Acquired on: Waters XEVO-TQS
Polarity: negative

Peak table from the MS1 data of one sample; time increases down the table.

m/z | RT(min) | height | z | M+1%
62.147 | 9.48 | 1.2e7 | - | -
203.802 | 9.48 | 8.2e6 | - | -
203.930 | 9.48 | 6.7e6 | - | -
206.107 | 9.48 | 6.5e6 | - | -
203.610 | 9.48 | 6.4e6 | - | -
206.043 | 9.48 | 5.6e6 | - | -
203.482 | 9.48 | 5.4e6 | - | -
205.723 | 9.48 | 5.3e6 | - | -
203.738 | 9.48 | 5.1e6 | - | -
205.595 | 9.48 | 4.9e6 | - | -
206.171 | 9.48 | 4.7e6 | - | -
223.717 | 9.48 | 4.2e6 | - | -
205.531 | 9.52 | 5.6e6 | - | -
205.979 | 9.52 | 5.0e6 | - | -
237.868 | 9.52 | 2.8e6 | - | -
237.804 | 9.55 | 2.0e6 | - | -
238.060 | 9.55 | 1.9e6 | - | -
255.157 | 9.55 | 1.8e6 | - | -
282.883 | 9.58 | 2.3e6 | - | -
313.361 | 9.58 | 1.2e6 | - | -
240.558 | 9.62 | 4.2e6 | - | -
154.750 | 9.62 | 1.1e6 | - | -
172.680 | 9.69 | 2.9e6 | - | -
61.763 | 9.72 | 9.6e6 | - | -
94.745 | 9.72 | 5.6e6 | - | -
95.257 | 9.72 | 4.9e6 | - | -
61.315 | 9.72 | 4.4e6 | - | -
61.379 | 9.72 | 2.5e6 | - | -
339.485 | 9.72 | 1.6e6 | - | -
61.635 | 9.75 | 7.3e6 | - | -
61.251 | 9.75 | 7.2e6 | - | -
61.571 | 9.75 | 6.8e6 | - | -
94.681 | 9.75 | 5.3e6 | - | -
61.443 | 9.75 | 4.6e6 | - | -
190.547 | 9.75 | 3.6e6 | - | -
95.321 | 9.75 | 3.5e6 | - | -
62.275 | 9.79 | 6.3e6 | - | -
95.001 | 9.79 | 6.2e6 | - | -
78.670 | 9.79 | 2.6e6 | - | -
339.101 | 9.79 | 2.3e6 | - | -
173.385 | 9.79 | 1.7e6 | - | -
339.357 | 9.79 | 1.6e6 | - | -
61.699 | 9.82 | 7.3e6 | - | -
61.122 | 9.82 | 6.2e6 | - | -
60.546 | 9.82 | 6.1e6 | - | -
94.873 | 9.82 | 5.5e6 | - | -
60.482 | 9.82 | 4.8e6 | - | -
191.379 | 9.82 | 3.2e6 | - | -
60.802 | 9.86 | 8.2e6 | - | -
60.738 | 9.86 | 7.4e6 | - | -
60.610 | 9.86 | 6.4e6 | - | -
60.674 | 9.86 | 6.3e6 | - | -
190.739 | 9.86 | 3.6e6 | - | -
95.385 | 9.86 | 3.2e6 | - | -
78.926 | 9.86 | 2.9e6 | - | -
78.862 | 9.86 | 1.7e6 | - | -
190.483 | 9.89 | 3.1e6 | - | -
